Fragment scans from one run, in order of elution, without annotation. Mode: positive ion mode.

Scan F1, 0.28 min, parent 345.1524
[84.909,45]
[84.961,101]
[111.045,63]
[129.056,50]
[129.103,48]
[141.012,52]
[155.072,468]
[173.083,424]
[176.941,64]
[193.148,53]
[204.936,60]
[217.109,115]
[222.946,61]
[232.928,396]
[250.938,420]
[262.937,57]
[345.152,1000]

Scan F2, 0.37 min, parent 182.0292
[90.948,48]
[113.964,500]
[116.966,181]
[130.982,186]
[131.974,319]
[136.076,77]
[141.958,87]
[144.997,142]
[156.997,75]
[158.017,42]
[159.013,1000]
[159.969,139]
[160.014,123]
[161.009,44]
[165.066,179]
[172.952,118]
[176.945,78]
[176.973,41]

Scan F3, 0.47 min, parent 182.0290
[90.948,66]
[113.964,683]
[116.966,162]
[130.982,196]
[131.974,452]
[136.076,52]
[141.959,101]
[144.997,147]
[155.974,34]
[156.997,75]
[158.017,39]
[159.013,1000]
[159.969,214]
[160.013,107]
[161.009,45]
[165.066,45]

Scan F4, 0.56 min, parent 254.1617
[89.061,143]
[103.076,98]
[107.072,53]
[133.087,53]
[149.071,505]
[191.084,52]
[192.076,1000]
[193.082,114]
[193.100,189]
[208.111,71]
[209.106,742]
[210.106,118]
[213.926,105]
[219.116,65]
[237.125,34]

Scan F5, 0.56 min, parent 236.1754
[88.040,43]
[88.076,779]
[148.089,45]
[149.071,294]
[149.109,36]
[155.070,197]
[163.028,81]
[169.935,47]
[173.083,41]
[178.063,34]
[181.041,45]
[183.912,86]
[192.116,38]
[193.099,43]
[201.922,134]
[203.938,110]
[207.136,1000]
[208.140,150]
[213.922,418]
[214.088,49]
[219.936,68]
[231.933,101]
[236.175,593]

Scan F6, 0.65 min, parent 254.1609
[89.060,37]
[149.071,179]
[192.077,1000]
[193.080,112]
[193.097,56]
[209.103,560]
[210.106,68]

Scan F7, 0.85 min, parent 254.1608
[149.071,61]
[192.077,1000]
[193.080,108]
[209.103,643]
[210.106,74]
[213.922,32]

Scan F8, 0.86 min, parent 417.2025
[111.045,35]
[129.056,42]
[140.070,155]
[149.072,47]
[155.070,236]
[173.083,182]
[192.051,35]
[192.077,1000]
[193.082,120]
[209.103,553]
[210.107,58]
[217.110,146]
[289.045,164]
[345.158,58]

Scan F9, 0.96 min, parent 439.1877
[100.050,58]
[125.963,49]
[231.064,102]
[231.085,1000]
[232.090,174]
[439.192,616]

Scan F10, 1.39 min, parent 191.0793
[80.946,50]
[83.050,49]
[101.060,141]
[105.963,142]
[107.960,98]
[111.044,120]
[116.966,452]
[117.968,46]
[121.078,61]
[124.077,39]
[129.055,103]
[133.065,134]
[139.982,629]
[140.984,62]
[144.963,50]
[149.071,316]
[154.971,55]
[155.072,106]
[163.030,56]
[167.977,1000]
[168.978,121]
[169.976,47]
[173.081,307]
[174.086,42]
[175.089,55]

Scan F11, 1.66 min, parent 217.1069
[83.050,143]
[87.044,47]
[89.024,37]
[89.060,76]
[101.060,113]
[111.044,400]
[127.075,65]
[129.055,230]
[155.070,1000]
[156.073,104]
[173.081,589]
[174.084,57]
[194.943,217]
[199.098,81]
[201.102,46]
[217.110,819]

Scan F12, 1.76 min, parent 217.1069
[83.050,148]
[83.086,42]
[85.065,41]
[87.045,43]
[89.024,39]
[89.060,57]
[101.060,93]
[111.044,342]
[127.075,62]
[129.055,201]
[155.070,1000]
[156.076,108]
[173.081,427]
[174.084,52]
[194.943,152]
[199.097,58]
[201.102,39]
[217.110,724]

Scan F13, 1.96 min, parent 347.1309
[108.066,7]
[114.093,7]
[155.072,11]
[173.084,8]
[213.997,8]
[259.081,14]
[275.114,10]
[303.109,11]
[347.131,1000]

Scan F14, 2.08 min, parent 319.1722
[303.095,6]
[319.172,1000]

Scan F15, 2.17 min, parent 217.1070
[83.050,168]
[85.065,38]
[87.045,33]
[89.060,96]
[101.060,145]
[111.044,516]
[112.049,39]
[127.075,53]
[129.055,285]
[147.067,32]
[149.071,32]
[155.070,1000]
[156.074,103]
[158.099,43]
[173.081,763]
[174.084,98]
[194.943,173]
[195.072,32]
[199.096,96]
[201.069,42]
[201.102,161]
[217.110,822]

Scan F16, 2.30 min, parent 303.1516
[88.040,83]
[100.076,1000]
[101.079,60]
[155.070,304]

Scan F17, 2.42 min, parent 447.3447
[89.061,167]
[103.076,226]
[104.080,32]
[133.088,120]
[147.102,54]
[151.087,61]
[155.072,37]
[203.025,33]
[273.069,33]
[301.027,66]
[301.059,1000]
[302.068,98]
[303.068,33]
[319.069,424]
[320.078,44]
[386.250,35]

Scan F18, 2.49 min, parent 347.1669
[88.076,1000]
[262.118,274]
[301.162,605]

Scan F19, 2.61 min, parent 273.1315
[83.051,44]
[111.046,114]
[129.056,34]
[155.072,55]
[192.105,35]
[200.046,1000]
[201.049,111]
[201.079,59]
[212.095,131]
[218.057,36]
[258.092,49]

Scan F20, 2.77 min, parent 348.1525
[157.084,20]
[175.045,63]
[188.079,232]
[189.082,26]
[214.058,32]
[232.069,472]
[233.072,59]
[331.125,23]
[348.153,1000]

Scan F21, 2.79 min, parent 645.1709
[84.960,31]
[119.002,74]
[137.012,38]
[145.017,53]
[163.028,720]
[164.031,36]
[181.038,232]
[191.022,988]
[192.026,61]
[209.033,197]
[365.065,1000]
[366.068,187]
[383.076,240]
[384.079,44]

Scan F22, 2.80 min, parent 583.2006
[303.095,1000]
[304.098,168]

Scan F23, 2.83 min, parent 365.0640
[84.960,85]
[89.060,32]
[100.991,40]
[119.002,152]
[137.012,106]
[145.017,64]
[155.070,34]
[163.028,964]
[164.031,40]
[181.038,349]
[191.022,1000]
[192.026,60]
[209.033,223]
[365.065,355]

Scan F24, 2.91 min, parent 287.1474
[90.978,41]
[99.045,25]
[114.092,97]
[123.118,33]
[124.088,37]
[155.072,31]
[158.120,59]
[172.992,350]
[173.998,31]
[202.110,30]
[206.118,74]
[206.165,61]
[214.058,785]
[215.065,89]
[287.147,1000]

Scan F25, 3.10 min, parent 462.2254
[106.065,34]
[108.070,39]
[123.092,1000]
[124.095,78]
[149.071,279]
[166.097,60]
[192.077,44]
[271.155,152]
[297.134,71]
[314.161,86]

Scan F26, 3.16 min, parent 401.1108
[89.060,210]
[103.076,322]
[119.002,38]
[123.093,32]
[133.086,141]
[147.101,106]
[149.071,46]
[163.028,321]
[181.038,93]
[273.064,1000]
[274.068,140]
[291.075,438]
[292.078,68]
[385.241,44]
[401.109,385]

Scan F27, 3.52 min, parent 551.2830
[550.281,27]
[551.283,1000]

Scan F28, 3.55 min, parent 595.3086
[123.093,5]
[595.309,1000]

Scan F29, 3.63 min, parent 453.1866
[83.050,66]
[89.060,56]
[101.060,35]
[111.044,159]
[127.075,38]
[129.055,57]
[155.070,802]
[156.073,75]
[173.081,415]
[174.084,43]
[175.050,90]
[193.097,39]
[199.096,35]
[201.066,34]
[217.107,346]
[218.110,44]
[219.076,1000]
[220.079,150]
[237.087,141]
[261.133,256]
[262.136,41]
[263.102,45]
[281.113,77]
[325.139,38]
[435.175,39]
[453.186,107]

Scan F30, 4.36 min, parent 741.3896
[83.050,55]
[89.060,300]
[101.060,31]
[109.065,34]
[111.044,162]
[127.075,41]
[129.055,46]
[133.086,147]
[137.060,86]
[155.070,1000]
[156.073,88]
[173.081,410]
[174.084,38]
[181.085,43]
[199.096,62]
[217.107,298]
[218.110,35]
[261.133,159]
[305.159,39]
[345.153,34]
[389.180,118]
[433.206,93]
[477.232,71]
[521.258,33]

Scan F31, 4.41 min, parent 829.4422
[83.050,68]
[87.045,49]
[89.060,324]
[109.065,41]
[111.044,156]
[127.075,49]
[129.055,64]
[133.086,164]
[137.060,88]
[155.070,1000]
[156.073,88]
[173.081,395]
[174.084,35]
[177.112,34]
[181.086,42]
[199.096,65]
[217.107,282]
[218.110,33]
[261.133,156]
[305.159,45]
[389.180,90]
[433.206,85]
[477.232,64]
[521.259,32]

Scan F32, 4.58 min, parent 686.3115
[83.050,51]
[89.060,40]
[107.070,47]
[111.044,156]
[129.055,56]
[155.070,1000]
[156.073,95]
[173.081,394]
[174.084,43]
[199.096,44]
[217.107,537]
[218.110,65]
[219.076,718]
[220.080,103]
[237.087,85]
[261.133,210]
[263.102,70]
[281.113,116]
[325.139,62]
[389.180,277]
[390.183,61]
[391.147,49]
[433.206,157]
[435.175,101]
[477.232,109]
[651.274,44]
[669.286,345]
[670.289,171]

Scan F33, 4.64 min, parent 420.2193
[83.050,166]
[84.053,56]
[101.060,154]
[111.044,494]
[112.048,196]
[127.075,60]
[129.055,348]
[130.058,137]
[147.065,107]
[155.070,1000]
[156.074,642]
[157.075,439]
[158.078,70]
[173.081,790]
[174.084,529]
[175.086,472]
[176.089,64]
[183.101,63]
[217.107,355]
[218.110,358]
[219.112,431]
[220.115,75]
[229.133,59]
[346.157,82]
[347.159,311]
[348.162,88]
[375.191,62]
[420.220,248]

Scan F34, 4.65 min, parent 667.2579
[83.050,7]
[89.060,13]
[103.076,18]
[111.044,26]
[129.055,9]
[147.101,9]
[155.070,149]
[173.081,57]
[217.107,75]
[219.076,84]
[225.043,18]
[237.087,10]
[245.102,12]
[261.133,20]
[263.102,7]
[281.113,13]
[345.153,12]
[389.180,35]
[431.140,8]
[433.207,24]
[435.174,9]
[477.229,10]
[493.215,24]
[501.183,11]
[519.193,24]
[520.196,9]
[623.268,9]
[667.258,1000]

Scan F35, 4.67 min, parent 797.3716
[83.050,66]
[111.044,192]
[129.055,67]
[149.071,81]
[155.070,1000]
[156.074,113]
[173.081,270]
[175.050,62]
[175.087,46]
[193.097,167]
[213.102,69]
[217.107,242]
[231.113,122]
[241.097,55]
[251.080,52]
[259.107,446]
[260.111,70]
[261.133,49]
[285.123,54]
[303.133,116]
[361.117,68]
[365.171,76]
[389.180,46]
[433.206,76]
[475.207,63]
[519.233,53]
[753.343,43]
[797.369,217]

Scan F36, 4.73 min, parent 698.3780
[83.050,67]
[89.060,172]
[101.060,58]
[111.044,299]
[115.075,81]
[129.055,171]
[133.086,97]
[143.070,64]
[155.070,1000]
[156.074,95]
[161.081,104]
[173.081,536]
[174.084,56]
[187.096,284]
[199.096,44]
[217.107,329]
[218.110,48]
[227.128,70]
[249.133,62]
[261.133,135]
[373.185,60]
[389.180,58]
[403.195,78]
[417.212,42]
[433.206,266]
[434.210,54]
[461.237,57]
[681.373,57]

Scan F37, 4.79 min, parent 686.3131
[83.050,48]
[89.060,38]
[107.071,46]
[111.044,160]
[129.055,57]
[155.070,1000]
[156.073,86]
[173.081,444]
[174.084,41]
[199.096,42]
[217.107,508]
[218.110,58]
[219.076,703]
[220.080,93]
[237.087,76]
[261.133,252]
[263.102,66]
[281.113,131]
[325.139,88]
[389.180,294]
[390.183,70]
[391.147,52]
[433.206,141]
[435.175,145]
[436.179,41]
[477.233,75]
[669.286,259]
[670.289,120]

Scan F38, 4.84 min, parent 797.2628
[155.070,126]
[163.028,76]
[173.081,38]
[217.107,40]
[251.080,732]
[252.083,67]
[255.053,33]
[259.107,43]
[273.064,197]
[291.075,52]
[317.090,69]
[361.116,1000]
[362.120,156]
[471.153,245]
[472.157,58]
[577.216,59]

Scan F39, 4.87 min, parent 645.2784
[155.070,279]
[251.080,106]
[273.064,58]
[322.116,95]
[344.130,1000]
[345.133,44]
[361.117,41]

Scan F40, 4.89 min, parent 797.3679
[83.050,79]
[111.044,210]
[127.075,40]
[129.055,66]
[149.071,91]
[155.070,1000]
[156.073,84]
[173.081,242]
[175.050,75]
[175.087,39]
[193.097,171]
[213.102,80]
[215.118,48]
[217.107,233]
[231.112,176]
[241.097,77]
[259.107,568]
[260.110,91]
[261.133,50]
[285.123,43]
[303.133,172]
[347.160,37]
[365.170,95]
[433.206,76]
[475.207,69]
[519.233,55]
[649.305,42]
[797.368,152]

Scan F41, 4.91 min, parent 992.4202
[155.070,207]
[251.080,81]
[273.064,48]
[322.116,81]
[344.130,1000]
[345.132,95]
[361.116,37]

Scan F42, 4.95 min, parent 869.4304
[83.050,70]
[89.060,128]
[111.044,167]
[127.075,45]
[129.055,56]
[133.086,60]
[137.060,60]
[155.070,1000]
[156.073,86]
[173.081,341]
[174.084,30]
[199.096,47]
[217.107,288]
[218.110,35]
[261.133,95]
[389.180,66]
[433.206,73]

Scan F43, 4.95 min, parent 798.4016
[83.050,60]
[89.060,59]
[111.044,166]
[127.075,35]
[129.055,52]
[133.086,34]
[137.060,36]
[155.070,1000]
[156.073,113]
[173.081,364]
[174.084,37]
[193.097,44]
[199.096,39]
[217.107,299]
[218.110,36]
[231.113,36]
[259.107,129]
[260.111,51]
[261.133,79]
[303.133,41]
[389.180,62]
[433.207,72]
[476.209,41]
[605.280,32]
[649.306,37]
[737.357,32]
[781.384,143]
[782.387,66]

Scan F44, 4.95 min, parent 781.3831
[83.050,68]
[89.060,73]
[111.044,150]
[127.075,45]
[129.055,63]
[133.086,35]
[137.060,40]
[155.070,1000]
[156.073,91]
[173.081,340]
[199.096,38]
[217.107,291]
[218.110,35]
[261.133,72]
[389.180,58]
[433.206,62]
[781.383,36]

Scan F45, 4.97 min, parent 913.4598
[83.050,66]
[89.060,156]
[111.044,159]
[127.075,51]
[129.055,55]
[133.086,74]
[137.060,61]
[155.070,1000]
[156.073,83]
[173.081,363]
[181.085,31]
[199.096,51]
[217.107,299]
[261.133,106]
[389.180,68]
[433.206,76]

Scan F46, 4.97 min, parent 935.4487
[155.070,11]
[935.444,1000]

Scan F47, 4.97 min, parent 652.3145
[83.050,82]
[111.044,188]
[112.048,62]
[127.075,47]
[129.055,44]
[155.070,1000]
[156.074,475]
[157.075,201]
[158.078,31]
[173.081,233]
[174.084,110]
[175.086,57]
[217.107,259]
[218.110,171]
[219.112,106]
[391.185,31]
[435.212,33]
[607.285,59]
[608.289,33]
[652.314,163]

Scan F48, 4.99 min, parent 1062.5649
[83.050,65]
[87.045,32]
[89.060,205]
[109.065,40]
[111.044,157]
[127.075,45]
[129.055,65]
[133.086,122]
[137.060,81]
[155.070,1000]
[156.073,85]
[173.081,389]
[174.084,32]
[181.086,54]
[199.096,69]
[217.107,300]
[218.110,30]
[261.133,133]
[305.159,37]
[389.180,71]
[433.206,77]
[477.232,44]
[693.331,35]

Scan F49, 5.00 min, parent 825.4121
[83.050,70]
[89.060,96]
[99.044,51]
[111.044,152]
[127.075,48]
[129.055,60]
[133.086,46]
[137.060,48]
[155.070,1000]
[156.074,91]
[173.081,337]
[174.084,32]
[199.096,41]
[217.107,302]
[218.110,33]
[261.133,95]
[389.180,67]
[433.206,83]

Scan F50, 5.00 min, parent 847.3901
[155.070,17]
[200.237,124]
[201.241,7]
[524.208,6]
[847.392,1000]

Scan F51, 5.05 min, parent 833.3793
[83.050,91]
[101.060,62]
[111.044,416]
[123.081,42]
[127.075,40]
[129.055,194]
[147.065,62]
[155.070,1000]
[156.073,89]
[173.081,413]
[174.084,38]
[175.075,49]
[185.081,35]
[199.097,41]
[217.107,374]
[218.110,39]
[229.107,146]
[261.133,34]
[345.154,36]
[389.180,85]
[433.206,141]
[434.211,34]
[649.305,47]
[833.377,530]

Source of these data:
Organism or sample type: Homo sapiens
Mass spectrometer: Q Exactive
Study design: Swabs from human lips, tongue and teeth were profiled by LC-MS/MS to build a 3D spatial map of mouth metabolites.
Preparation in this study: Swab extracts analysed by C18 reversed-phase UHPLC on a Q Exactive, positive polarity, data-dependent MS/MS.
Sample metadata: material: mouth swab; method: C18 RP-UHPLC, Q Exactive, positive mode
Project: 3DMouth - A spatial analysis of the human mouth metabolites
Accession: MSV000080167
